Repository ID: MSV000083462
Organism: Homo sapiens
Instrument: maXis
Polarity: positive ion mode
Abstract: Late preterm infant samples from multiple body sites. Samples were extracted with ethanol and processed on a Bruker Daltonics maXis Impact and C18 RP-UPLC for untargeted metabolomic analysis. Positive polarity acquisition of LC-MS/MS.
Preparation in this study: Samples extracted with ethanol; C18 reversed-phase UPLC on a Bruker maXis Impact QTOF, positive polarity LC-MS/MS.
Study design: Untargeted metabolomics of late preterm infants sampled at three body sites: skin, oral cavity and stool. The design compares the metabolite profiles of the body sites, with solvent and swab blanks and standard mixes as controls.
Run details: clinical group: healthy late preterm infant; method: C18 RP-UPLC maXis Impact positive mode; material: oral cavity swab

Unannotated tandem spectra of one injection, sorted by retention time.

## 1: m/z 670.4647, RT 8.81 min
large (> 25 %):
670.463
small (≤ 25 %):
668.523, 668.469, 667.517, 667.446, 621.423, 563.378, 505.340, 448.294, 447.298, 389.259, 365.139, 331.212, 325.199, 313.198, 233.175, 175.134, 117.093

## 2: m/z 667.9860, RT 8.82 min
large (> 25 %):
666.444, 665.441
small (≤ 25 %):
621.432, 563.383, 505.336, 447.297, 437.232, 401.291, 389.255, 365.139, 358.269, 357.266, 325.201, 323.088, 279.065, 175.136, 157.107, 117.093

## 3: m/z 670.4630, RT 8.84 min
large (> 25 %):
670.463
small (≤ 25 %):
668.520, 667.520, 667.448, 621.430, 617.313, 563.380, 505.339, 447.297, 407.208, 389.258, 365.140, 325.201, 233.178, 186.127, 175.135, 157.104, 117.092

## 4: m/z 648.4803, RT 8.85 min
large (> 25 %):
337.108
small (≤ 25 %):
645.495, 338.112, 278.994, 175.135, 157.124, 117.092, 115.077, 108.087, 87.046

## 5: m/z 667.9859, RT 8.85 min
large (> 25 %):
666.447, 665.441
small (≤ 25 %):
621.422, 563.385, 505.340, 447.298, 401.291, 389.256, 365.138, 357.267, 331.212, 325.202, 323.088, 233.179, 186.126, 175.137, 157.107, 117.093

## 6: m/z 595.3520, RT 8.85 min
large (> 25 %):
595.350, 593.338
small (≤ 25 %):
592.394, 540.292, 539.292, 537.275, 483.225, 481.219, 465.215, 261.130, 261.045, 199.133, 177.114, 169.029, 125.001, 95.088, 89.062

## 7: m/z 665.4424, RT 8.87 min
large (> 25 %):
665.442
small (≤ 25 %):
663.464, 662.438, 621.423, 563.378, 505.342, 447.295, 437.234, 401.294, 389.256, 365.139, 358.270, 357.264, 325.201, 323.092, 279.062, 175.135, 117.093

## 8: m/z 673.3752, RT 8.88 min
large (> 25 %):
673.374, 671.467, 670.964, 670.463
small (≤ 25 %):
669.960, 617.305, 407.208

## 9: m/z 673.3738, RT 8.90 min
large (> 25 %):
673.376, 671.465, 670.963, 670.463, 669.954
small (≤ 25 %):
408.213, 407.206, 365.142

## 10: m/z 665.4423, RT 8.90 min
large (> 25 %):
665.441
small (≤ 25 %):
663.464, 663.395, 662.424, 505.330, 447.297, 437.233, 401.288, 389.251, 365.138, 357.264, 325.204, 313.240, 279.064, 215.020, 175.134, 117.092, 115.076

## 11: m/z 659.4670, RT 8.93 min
large (> 25 %):
657.492, 117.092, 115.076
small (≤ 25 %):
659.467, 657.417, 643.458, 619.407, 503.325, 447.294, 445.284, 387.237, 329.194, 323.076, 311.186, 305.066, 227.128, 213.115, 173.118

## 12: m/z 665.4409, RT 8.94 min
large (> 25 %):
665.443
small (≤ 25 %):
663.465, 663.404, 437.232, 401.293, 393.205, 387.238, 365.138, 358.269, 357.264, 325.198, 323.099, 313.236, 295.228, 279.065, 197.011, 117.090, 115.077

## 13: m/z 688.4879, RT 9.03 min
large (> 25 %):
686.953, 686.455, 621.421, 563.378, 505.339, 447.295, 389.249, 233.175, 175.133, 117.092
small (≤ 25 %):
679.459, 331.210, 313.199, 186.123, 157.121, 157.104, 115.076, 99.083

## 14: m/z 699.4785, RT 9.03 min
large (> 25 %):
699.478
small (≤ 25 %):
679.467, 622.427, 621.420, 563.376, 505.339, 448.299, 447.295, 389.253, 331.211, 313.197, 233.175, 186.125, 175.134, 157.121, 157.104, 117.091, 99.081

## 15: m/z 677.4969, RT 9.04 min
large (> 25 %):
365.136, 337.104
small (≤ 25 %):
366.140, 338.108, 233.173, 175.134, 157.124, 117.091, 108.087, 99.081, 87.046

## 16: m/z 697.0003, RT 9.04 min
large (> 25 %):
695.470, 694.460, 693.453, 679.460, 621.420, 563.377, 505.334, 447.292, 389.252, 331.211, 233.177, 186.124, 175.133, 157.122, 157.104, 117.092, 115.076
small (≤ 25 %):
313.198

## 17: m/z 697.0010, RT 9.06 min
large (> 25 %):
695.465, 694.458, 693.455, 679.464, 621.419, 563.379, 505.338, 447.295, 389.251, 233.177, 186.124, 175.133, 157.106, 117.091, 115.076
small (≤ 25 %):
506.344, 313.202, 99.080

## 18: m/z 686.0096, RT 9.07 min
large (> 25 %):
679.460, 621.419, 563.377, 505.337, 447.293, 389.253, 331.211, 313.199, 233.177, 175.134, 157.125, 117.092, 115.077, 99.080
small (≤ 25 %):
448.294, 227.128, 186.124, 108.087

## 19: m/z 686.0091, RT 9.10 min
large (> 25 %):
679.460, 621.418, 563.376, 505.335, 447.293, 445.279, 389.252, 233.176, 175.133, 157.123, 117.092, 115.075, 99.081
small (≤ 25 %):
503.317, 387.233, 331.209, 313.199, 157.107

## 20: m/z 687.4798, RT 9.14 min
large (> 25 %):
445.275, 387.232, 117.092, 115.076
small (≤ 25 %):
685.449, 684.961, 684.449, 563.381, 561.364, 505.333, 503.320, 447.293, 329.196, 311.183, 175.133, 173.118, 157.122, 99.081

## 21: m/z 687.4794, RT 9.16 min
large (> 25 %):
685.462, 684.956, 684.454, 115.076
small (≤ 25 %):
685.959, 685.313, 619.396, 563.376, 505.335, 503.322, 445.277, 387.235, 337.104, 311.184, 175.133, 157.124, 117.091, 99.081

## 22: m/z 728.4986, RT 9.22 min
large (> 25 %):
728.499
small (≤ 25 %):
726.508, 726.171, 725.837, 725.489, 724.970, 679.458, 621.417, 563.377, 505.334, 447.293, 389.251, 331.209, 313.199, 233.174, 186.126, 175.133, 117.091

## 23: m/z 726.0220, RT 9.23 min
large (> 25 %):
724.468, 723.480, 723.392, 621.418, 563.378, 505.336, 447.295, 389.251, 233.176, 186.124, 175.133, 117.091
small (≤ 25 %):
724.397, 679.462, 487.321, 331.209, 313.200, 157.123

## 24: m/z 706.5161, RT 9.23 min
large (> 25 %):
702.956, 365.137, 175.133, 117.091
small (≤ 25 %):
703.523, 703.457, 651.333, 367.271, 366.141, 357.255, 233.176, 166.129, 157.123, 137.106, 115.076, 108.086, 99.081, 87.045

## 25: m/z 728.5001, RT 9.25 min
large (> 25 %):
728.499
small (≤ 25 %):
726.502, 726.169, 725.834, 725.495, 724.966, 679.458, 621.419, 563.377, 505.334, 448.294, 447.292, 389.251, 233.174, 186.125, 175.133, 157.106, 117.091

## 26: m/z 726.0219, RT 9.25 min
large (> 25 %):
724.470, 724.397, 723.478, 723.395, 679.462, 621.421, 563.377, 505.337, 448.295, 447.293, 389.252, 371.240, 313.197, 233.175, 186.125, 175.133, 157.103, 117.091

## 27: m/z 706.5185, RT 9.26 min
large (> 25 %):
365.135, 175.133, 117.092, 108.086
small (≤ 25 %):
703.529, 703.457, 702.954, 366.140, 333.035, 233.175, 166.129, 159.137, 157.123, 137.108, 115.076, 101.096, 99.081, 87.044

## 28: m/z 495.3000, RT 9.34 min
large (> 25 %):
495.300
small (≤ 25 %):
337.102

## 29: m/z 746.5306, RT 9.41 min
large (> 25 %):
737.497, 679.462, 621.419, 563.380, 505.335, 447.292, 389.253, 331.209, 233.176, 186.125, 175.133, 157.123, 117.092
small (≤ 25 %):
390.254, 157.104, 115.076, 108.087, 99.081

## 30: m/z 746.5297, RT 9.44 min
large (> 25 %):
737.499, 679.458, 621.418, 563.375, 505.334, 447.294, 389.251, 313.200, 233.176, 175.134, 157.122, 117.091, 115.076, 99.082
small (≤ 25 %):
331.208, 186.126, 157.105, 108.087

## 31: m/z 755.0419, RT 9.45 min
large (> 25 %):
753.490, 737.501, 679.461, 621.419, 563.377, 506.335, 505.335, 447.292, 389.252, 233.176, 186.125, 175.133, 157.105, 117.091
small (≤ 25 %):
331.210, 157.122, 115.076, 99.081

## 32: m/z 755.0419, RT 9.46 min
large (> 25 %):
753.487, 737.504, 679.459, 621.418, 563.376, 505.333, 447.292, 389.252, 331.211, 233.175, 186.124, 175.133, 157.122, 157.103, 117.092, 115.076, 99.081
small (≤ 25 %):
313.200

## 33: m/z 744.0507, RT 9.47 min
large (> 25 %):
737.504, 679.460, 621.419, 563.377, 505.334, 447.293, 389.251, 313.197, 233.176, 175.134, 157.122, 117.091, 115.076
small (≤ 25 %):
564.384, 445.276, 331.211, 186.123, 137.108

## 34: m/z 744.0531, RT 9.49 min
large (> 25 %):
737.499, 679.461, 621.418, 563.378, 505.334, 447.293, 445.279, 389.251, 313.199, 233.174, 175.134, 157.123, 117.092, 115.075, 99.081
small (≤ 25 %):
331.209, 157.106, 108.086

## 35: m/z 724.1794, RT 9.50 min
large (> 25 %):
722.492, 721.488
small (≤ 25 %):
720.984, 720.484, 621.418, 563.376, 533.382, 525.346, 505.336, 467.311, 447.293, 438.288, 437.218, 409.266, 389.250, 380.244, 117.092, 99.081

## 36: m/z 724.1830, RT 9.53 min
large (> 25 %):
722.500, 721.490, 720.985, 720.479, 679.462, 621.422, 563.378, 525.348, 505.335, 496.332, 467.309, 447.295, 438.288, 409.771, 409.267, 380.247, 175.134, 117.092

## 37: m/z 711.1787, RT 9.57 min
large (> 25 %):
709.467, 366.141, 365.137, 175.134, 157.124, 137.107, 117.092, 115.076, 108.087
small (≤ 25 %):
679.462, 621.414, 563.383, 505.337, 447.292, 233.175, 186.127, 99.081, 87.046

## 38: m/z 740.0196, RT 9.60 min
large (> 25 %):
738.504, 737.502, 679.459, 621.415, 563.378, 475.285, 447.295, 337.102, 203.130, 200.121, 175.136, 157.124, 117.091, 115.076, 87.044
small (≤ 25 %):
417.242, 261.169, 233.175

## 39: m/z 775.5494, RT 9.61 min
large (> 25 %):
737.502, 679.461, 621.418, 563.375, 505.335, 447.292, 389.250, 233.175, 186.125, 175.133, 157.123, 117.091, 115.075
small (≤ 25 %):
622.418, 448.299, 313.200, 157.106, 99.081

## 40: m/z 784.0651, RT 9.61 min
large (> 25 %):
737.502, 680.468, 679.458, 621.418, 563.376, 506.337, 505.334, 447.294, 389.249, 233.174, 186.124, 184.073, 175.133, 157.122, 157.104, 117.091, 115.077, 99.080

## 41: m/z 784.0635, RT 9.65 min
large (> 25 %):
737.502, 679.460, 622.421, 621.418, 564.380, 563.378, 505.334, 447.293, 389.251, 331.210, 233.175, 186.125, 175.134, 157.123, 157.104, 117.091, 115.076
small (≤ 25 %):
313.199

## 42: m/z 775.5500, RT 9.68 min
large (> 25 %):
737.502, 679.459, 621.420, 563.376, 505.335, 447.294, 389.252, 331.208, 313.199, 233.176, 186.125, 175.133, 157.123, 157.105, 117.092, 115.076
small (≤ 25 %):
506.337, 99.081

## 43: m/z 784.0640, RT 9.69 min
large (> 25 %):
738.505, 737.502, 679.459, 621.419, 563.376, 505.337, 447.293, 389.250, 331.210, 233.176, 215.146, 186.125, 175.133, 157.121, 157.104, 117.091, 115.076, 99.081

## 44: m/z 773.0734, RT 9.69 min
large (> 25 %):
771.519, 737.501, 679.460, 621.420, 563.378, 505.335, 503.320, 447.293, 445.278, 389.251, 387.236, 331.209, 233.176, 186.125, 175.134, 157.123, 117.091, 115.076

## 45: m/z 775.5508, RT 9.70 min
large (> 25 %):
772.021, 737.502, 679.462, 621.419, 563.376, 505.334, 447.293, 389.252, 233.176, 186.124, 175.133, 157.123, 157.104, 117.091, 115.076, 99.082
small (≤ 25 %):
445.279, 387.235

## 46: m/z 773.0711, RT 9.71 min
large (> 25 %):
771.519, 737.499, 679.462, 621.421, 563.377, 505.336, 503.320, 447.292, 389.250, 387.237, 331.212, 313.201, 233.176, 175.133, 157.122, 117.091, 115.076, 99.081

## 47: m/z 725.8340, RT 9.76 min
large (> 25 %):
725.834
small (≤ 25 %):
723.478, 679.463, 621.423, 563.372, 525.354, 505.332, 496.830, 496.328, 467.312, 447.295, 438.289, 409.266, 389.255, 380.247, 186.125, 175.132, 117.091

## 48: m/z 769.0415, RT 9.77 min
large (> 25 %):
767.508, 679.456, 475.291, 417.248, 337.104, 233.173, 203.127, 200.123, 175.136, 157.122, 117.092, 115.076, 87.045
small (≤ 25 %):
737.498, 621.418, 563.372, 505.337, 99.082

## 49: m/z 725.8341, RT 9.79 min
large (> 25 %):
725.834
small (≤ 25 %):
723.486, 679.462, 621.419, 563.373, 525.354, 505.329, 496.334, 467.813, 467.311, 447.291, 438.289, 409.266, 389.248, 380.248, 186.123, 175.134, 117.092

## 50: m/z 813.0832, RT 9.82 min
large (> 25 %):
811.532, 795.544, 737.504, 679.463, 621.420, 564.382, 563.377, 505.337, 447.291, 389.252, 331.212, 233.176, 215.145, 186.124, 175.134, 157.123, 157.103, 117.091

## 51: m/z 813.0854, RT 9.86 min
large (> 25 %):
795.542, 737.503, 679.460, 622.419, 621.418, 563.375, 505.334, 447.292, 389.251, 331.210, 233.176, 186.124, 175.134, 157.122, 157.105, 117.091, 115.076, 99.081

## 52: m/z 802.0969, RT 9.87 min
large (> 25 %):
795.545, 737.503, 679.460, 621.419, 563.376, 505.334, 447.294, 445.278, 389.252, 331.210, 233.174, 186.124, 175.134, 157.123, 157.105, 117.091, 115.076, 99.081

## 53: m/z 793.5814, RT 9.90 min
large (> 25 %):
233.175, 175.134, 166.129, 157.123, 137.108, 117.092, 115.076, 108.087, 99.081, 87.045
small (≤ 25 %):
367.271, 309.229, 291.219, 234.177, 176.136, 159.137, 118.095, 101.097

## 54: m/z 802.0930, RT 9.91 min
large (> 25 %):
800.538, 795.545, 737.505, 679.460, 621.419, 563.377, 505.335, 447.293, 389.252, 233.175, 186.125, 175.134, 157.122, 157.105, 117.092, 115.076, 99.081
small (≤ 25 %):
445.277

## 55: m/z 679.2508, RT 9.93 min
large (> 25 %):
365.136, 337.106
small (≤ 25 %):
366.141, 338.109

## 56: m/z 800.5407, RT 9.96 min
large (> 25 %):
800.539
small (≤ 25 %):
795.546, 737.502, 679.461, 621.420, 563.378, 505.338, 447.294, 389.252, 331.209, 233.175, 175.133, 157.122, 157.105, 117.091, 115.076, 99.081, 87.045

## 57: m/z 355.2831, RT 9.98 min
large (> 25 %):
355.282
small (≤ 25 %):
353.169, 105.034

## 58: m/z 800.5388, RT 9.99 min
large (> 25 %):
800.539
small (≤ 25 %):
797.522, 795.539, 737.502, 679.458, 621.418, 563.377, 505.335, 447.292, 438.292, 389.251, 186.125, 175.133, 157.124, 117.091, 115.076, 99.081, 87.044

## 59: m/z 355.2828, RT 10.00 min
large (> 25 %):
355.283
small (≤ 25 %):
105.035

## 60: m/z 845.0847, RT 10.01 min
large (> 25 %):
845.086
small (≤ 25 %):
843.574, 795.544, 737.505, 680.463, 679.459, 621.420, 564.381, 563.375, 505.336, 447.292, 389.250, 233.177, 186.126, 175.136, 157.122, 157.105, 117.091
